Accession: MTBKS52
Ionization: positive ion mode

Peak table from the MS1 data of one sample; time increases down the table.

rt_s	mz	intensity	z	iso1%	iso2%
721	111.957	4.1e0	-	-	-
722	241.890	2.2e1	-	-	-
722	102.127	5.1e0	-	-	-
722	125.965	4.9e0	-	-	-
722	158.007	1.3e1	-	-	-
723	184.990	3.4e1	-	-	-
723	446.315	9.1e0	-	-	-
723	640.163	3.0e0	-	-	-
723	486.358	3.0e0	-	-	-
724	101.513	1.0e1	-	-	-
724	159.966	1.0e1	-	-	-
724	101.009	7.0e0	-	-	-
724	529.418	6.1e0	-	-	-
724	112.519	2.0e1	-	-	-
724	572.430	1.1e1	-	-	-
724	108.965	7.1e0	-	-	-
725	424.365	3.2e1	-	-	-
725	140.999	2.4e1	-	-	-
725	111.983	1.1e1	-	-	-
725	498.396	2.2e1	-	-	-
725	126.964	5.1e0	-	-	-
726	396.342	3.7e1	-	-	-
726	371.289	2.5e1	-	-	-
726	172.972	3.0e0	-	-	-
726	366.333	3.7e1	-	-	-
726	489.337	2.1e1	-	-	-
726	124.962	4.1e0	-	-	-
727	349.301	2.4e1	-	-	-
727	445.314	2.4e1	-	-	-
727	322.303	1.2e1	-	-	-
727	178.998	7.1e0	-	-	-
727	143.038	4.1e0	-	-	-
727	151.979	3.0e0	-	-	-
727	484.386	3.2e1	-	-	-
727	485.387	1.7e1	-	-	-
728	142.960	8.1e0	-	-	-
728	433.233	1.2e1	-	-	-
728	493.303	6.1e0	-	-	-
728	109.963	3.1e0	-	-	-
729	503.363	8.1e0	-	-	-
729	534.367	4.1e0	-	-	-
729	522.355	3.5e1	-	-	-
729	528.405	2.1e1	-	-	-
729	313.239	1.9e1	-	-	-
729	102.030	4.1e0	-	-	-
730	138.986	8.1e0	-	-	-
730	125.967	7.1e0	-	-	-
730	102.127	5.1e0	-	-	-
730	497.352	4.1e1	-	-	-
730	154.989	2.2e1	-	-	-
731	137.969	9.1e0	-	-	-
731	256.907	7.1e0	-	-	-
731	101.511	5.1e0	-	-	-
731	102.011	3.0e0	-	-	-
731	380.339	3.9e1	-	-	-
732	410.350	3.5e1	-	-	-
732	415.298	2.4e1	-	-	-
732	182.962	2.1e1	-	-	-
732	130.007	7.1e0	-	-	-
732	490.344	6.1e0	-	-	-
732	100.953	5.1e0	-	-	-
733	423.333	2.0e1	-	-	-
733	137.965	1.0e1	-	-	-
733	147.960	4.1e0	-	-	-
733	149.958	9.1e0	-	-	-
733	367.311	6.3e0	-	-	-
733	112.790	5.1e0	-	-	-
734	366.323	2.7e1	-	-	-
734	100.010	1.6e1	-	-	-
734	101.507	7.1e0	-	-	-
734	154.964	1.6e1	-	-	-
734	158.003	1.3e1	-	-	-
734	110.522	7.7e0	-	-	-
734	102.505	5.1e0	-	-	-
734	114.077	3.0e0	-	-	-
735	165.989	1.6e1	-	-	-
735	213.890	6.1e0	-	-	-
735	151.980	6.1e0	-	-	-
735	455.307	1.2e1	-	-	-
736	416.307	8.1e0	-	-	-
736	489.309	7.1e0	-	-	-
736	103.955	5.1e0	-	-	-
736	244.891	4.1e0	-	-	-
736	111.686	3.6e0	-	-	-
736	144.985	9.5e0	-	-	-
736	114.973	5.5e0	-	-	-
737	112.967	8.1e0	-	-	-
737	282.921	8.1e0	-	-	-
737	101.010	1.0e1	-	-	-
737	169.980	9.1e0	-	-	-
738	117.957	9.1e0	-	-	-
738	108.963	6.1e0	-	-	-
738	577.407	3.0e0	-	-	-
738	100.957	3.0e0	-	-	-
738	110.020	3.7e1	-	-	-
738	182.967	2.6e1	-	-	-
738	102.131	5.1e0	-	-	-
738	112.085	4.1e0	-	-	-
739	497.344	3.5e1	-	-	-
739	115.967	2.6e1	-	-	-
